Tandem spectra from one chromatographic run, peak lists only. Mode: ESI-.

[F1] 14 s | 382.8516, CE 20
mz 136.975 intensity 1.000; mz 138.991 intensity 0.062; mz 140.993 intensity 0.087; mz 164.047 intensity 0.096

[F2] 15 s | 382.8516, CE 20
mz 118.948 intensity 0.171; mz 118.981 intensity 0.164; mz 136.970 intensity 0.811; mz 136.980 intensity 1.000; mz 151.107 intensity 0.218; mz 172.047 intensity 0.631;
mz 179.060 intensity 0.421; mz 205.067 intensity 0.164; mz 263.023 intensity 0.210

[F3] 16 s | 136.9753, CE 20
mz 109.057 intensity 1.000

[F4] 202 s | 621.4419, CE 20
mz 493.818 intensity 1.000

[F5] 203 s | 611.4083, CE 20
mz 108.448 intensity 0.368; mz 163.239 intensity 1.000; mz 287.403 intensity 0.421

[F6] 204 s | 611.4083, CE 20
mz 267.095 intensity 0.318; mz 291.552 intensity 1.000; mz 584.076 intensity 0.288; mz 611.415 intensity 0.303

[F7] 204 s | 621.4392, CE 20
mz 318.808 intensity 1.000

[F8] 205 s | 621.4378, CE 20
mz 161.047 intensity 0.784; mz 183.880 intensity 1.000; mz 621.446 intensity 0.919

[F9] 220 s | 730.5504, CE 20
mz 101.022 intensity 0.399; mz 113.024 intensity 0.127; mz 119.033 intensity 0.101; mz 179.057 intensity 0.270; mz 180.071 intensity 0.071; mz 225.223 intensity 0.269;
mz 271.225 intensity 0.082; mz 279.221 intensity 0.117; mz 326.274 intensity 0.869; mz 327.275 intensity 0.176; mz 550.495 intensity 0.071; mz 551.495 intensity 0.067;
mz 568.490 intensity 0.305; mz 730.555 intensity 1.000

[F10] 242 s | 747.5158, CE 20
mz 152.994 intensity 0.037; mz 153.005 intensity 0.048; mz 255.233 intensity 0.643; mz 256.235 intensity 0.082; mz 281.246 intensity 1.000; mz 282.257 intensity 0.092;
mz 283.251 intensity 0.068; mz 286.354 intensity 0.188; mz 466.265 intensity 0.030; mz 483.274 intensity 0.104; mz 747.526 intensity 0.939

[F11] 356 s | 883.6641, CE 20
mz 883.701 intensity 1.000

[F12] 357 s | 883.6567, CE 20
mz 114.936 intensity 0.122; mz 476.326 intensity 0.135; mz 517.365 intensity 0.135; mz 518.194 intensity 0.155; mz 630.433 intensity 0.771; mz 797.707 intensity 0.169;
mz 854.464 intensity 0.507; mz 856.618 intensity 0.318; mz 873.609 intensity 0.122; mz 873.647 intensity 0.142; mz 883.669 intensity 1.000

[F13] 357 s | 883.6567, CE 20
mz 185.990 intensity 0.221; mz 304.234 intensity 0.221; mz 481.444 intensity 1.000

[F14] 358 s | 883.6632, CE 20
mz 883.646 intensity 1.000

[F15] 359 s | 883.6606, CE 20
mz 176.965 intensity 0.142; mz 183.019 intensity 0.108; mz 279.235 intensity 0.188; mz 292.826 intensity 0.369; mz 367.364 intensity 0.227; mz 381.360 intensity 0.176;
mz 382.037 intensity 0.665; mz 480.439 intensity 0.136; mz 608.918 intensity 0.142; mz 883.672 intensity 1.000

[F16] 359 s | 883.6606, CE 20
mz 109.035 intensity 0.286; mz 279.225 intensity 0.329; mz 480.442 intensity 0.657; mz 762.815 intensity 0.357; mz 883.674 intensity 1.000

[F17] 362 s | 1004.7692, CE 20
mz 279.232 intensity 0.400; mz 280.232 intensity 0.186; mz 281.249 intensity 0.727; mz 282.253 intensity 0.129; mz 415.233 intensity 0.025; mz 915.324 intensity 0.034;
mz 1004.761 intensity 1.000

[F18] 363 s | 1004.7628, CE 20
mz 279.228 intensity 0.171; mz 279.245 intensity 0.133; mz 280.232 intensity 0.016; mz 281.247 intensity 0.359; mz 281.315 intensity 0.034; mz 282.253 intensity 0.068;
mz 1004.761 intensity 1.000

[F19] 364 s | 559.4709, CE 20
mz 151.004 intensity 0.010; mz 397.407 intensity 0.009; mz 473.465 intensity 0.059; mz 474.486 intensity 0.039; mz 475.471 intensity 0.019; mz 476.444 intensity 0.015;
mz 477.443 intensity 0.010; mz 515.481 intensity 0.249; mz 516.491 intensity 0.185; mz 521.853 intensity 0.009; mz 541.450 intensity 0.064; mz 542.463 intensity 0.010;
mz 550.743 intensity 0.010; mz 559.469 intensity 1.000

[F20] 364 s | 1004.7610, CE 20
mz 279.229 intensity 0.244; mz 280.240 intensity 0.059; mz 281.247 intensity 0.724; mz 282.247 intensity 0.044; mz 722.509 intensity 0.023; mz 724.492 intensity 0.025;
mz 740.507 intensity 0.034; mz 1004.766 intensity 1.000

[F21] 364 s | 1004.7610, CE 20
mz 271.923 intensity 0.029; mz 279.234 intensity 0.417; mz 280.240 intensity 0.122; mz 281.250 intensity 0.580; mz 282.254 intensity 0.131; mz 404.256 intensity 0.017;
mz 415.227 intensity 0.050; mz 417.219 intensity 0.022; mz 417.265 intensity 0.017; mz 740.506 intensity 0.059; mz 742.546 intensity 0.020; mz 1004.766 intensity 1.000

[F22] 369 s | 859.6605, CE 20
mz 353.341 intensity 0.424; mz 402.400 intensity 0.322; mz 489.332 intensity 0.407; mz 521.089 intensity 0.441; mz 643.650 intensity 0.881; mz 776.451 intensity 0.475;
mz 799.564 intensity 0.407; mz 801.803 intensity 0.390; mz 816.608 intensity 0.458; mz 850.632 intensity 0.339; mz 856.581 intensity 0.373; mz 859.667 intensity 1.000

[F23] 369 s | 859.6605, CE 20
mz 154.195 intensity 0.407; mz 171.012 intensity 0.556; mz 272.882 intensity 0.333; mz 292.047 intensity 0.463; mz 353.351 intensity 0.519; mz 507.341 intensity 0.370;
mz 771.604 intensity 1.000

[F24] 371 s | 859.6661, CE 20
mz 172.882 intensity 0.181; mz 386.854 intensity 0.154; mz 490.338 intensity 0.228; mz 507.373 intensity 0.282; mz 708.788 intensity 0.168; mz 771.588 intensity 0.221;
mz 772.647 intensity 0.369; mz 859.657 intensity 1.000

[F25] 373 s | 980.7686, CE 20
mz 255.236 intensity 0.230; mz 281.248 intensity 0.698; mz 282.254 intensity 0.111; mz 699.510 intensity 0.021; mz 716.516 intensity 0.027; mz 980.760 intensity 1.000

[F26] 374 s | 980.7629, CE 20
mz 255.235 intensity 0.267; mz 256.228 intensity 0.041; mz 281.222 intensity 0.073; mz 281.248 intensity 0.838; mz 282.251 intensity 0.151; mz 404.253 intensity 0.062;
mz 716.513 intensity 0.038; mz 980.760 intensity 1.000

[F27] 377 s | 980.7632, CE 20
mz 255.228 intensity 0.272; mz 255.252 intensity 0.047; mz 256.237 intensity 0.037; mz 281.184 intensity 0.048; mz 281.249 intensity 1.000; mz 282.252 intensity 0.161;
mz 980.762 intensity 0.892

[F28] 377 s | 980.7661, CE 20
mz 255.234 intensity 0.406; mz 256.247 intensity 0.039; mz 281.251 intensity 1.000; mz 282.252 intensity 0.145; mz 391.233 intensity 0.037; mz 405.257 intensity 0.043;
mz 716.532 intensity 0.061; mz 980.767 intensity 0.865

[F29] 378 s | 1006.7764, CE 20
mz 281.248 intensity 1.000; mz 282.249 intensity 0.379; mz 417.232 intensity 0.049; mz 742.551 intensity 0.063; mz 743.560 intensity 0.047; mz 981.380 intensity 0.042;
mz 1006.780 intensity 0.848

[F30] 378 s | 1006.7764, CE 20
mz 281.247 intensity 1.000; mz 282.248 intensity 0.075; mz 417.245 intensity 0.030; mz 418.738 intensity 0.060; mz 1006.787 intensity 0.877

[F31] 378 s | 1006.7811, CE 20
mz 281.249 intensity 1.000; mz 281.353 intensity 0.069; mz 282.250 intensity 0.166; mz 417.242 intensity 0.044; mz 743.561 intensity 0.031; mz 1006.775 intensity 0.968

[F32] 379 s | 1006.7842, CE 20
mz 281.250 intensity 0.903; mz 282.255 intensity 0.249; mz 742.514 intensity 0.049; mz 1006.774 intensity 1.000

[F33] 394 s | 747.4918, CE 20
mz 100.930 intensity 0.179; mz 154.924 intensity 0.161; mz 158.973 intensity 0.268; mz 160.844 intensity 0.696; mz 160.968 intensity 0.179; mz 162.841 intensity 0.241;
mz 197.813 intensity 0.196; mz 360.976 intensity 0.295; mz 361.825 intensity 0.161; mz 692.401 intensity 0.464; mz 700.673 intensity 0.259; mz 741.026 intensity 1.000

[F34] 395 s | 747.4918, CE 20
mz 100.925 intensity 1.000; mz 100.936 intensity 0.260; mz 158.978 intensity 0.090; mz 160.833 intensity 0.244; mz 160.846 intensity 0.206; mz 162.842 intensity 0.381;
mz 385.786 intensity 0.161; mz 464.427 intensity 0.148; mz 572.501 intensity 0.121; mz 640.468 intensity 0.112

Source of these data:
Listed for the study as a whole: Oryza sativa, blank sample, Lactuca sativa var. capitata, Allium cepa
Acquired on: Waters Xevo G2 Q-Tof
Sample: organism: Allium cepa; tissue: bulb
Project: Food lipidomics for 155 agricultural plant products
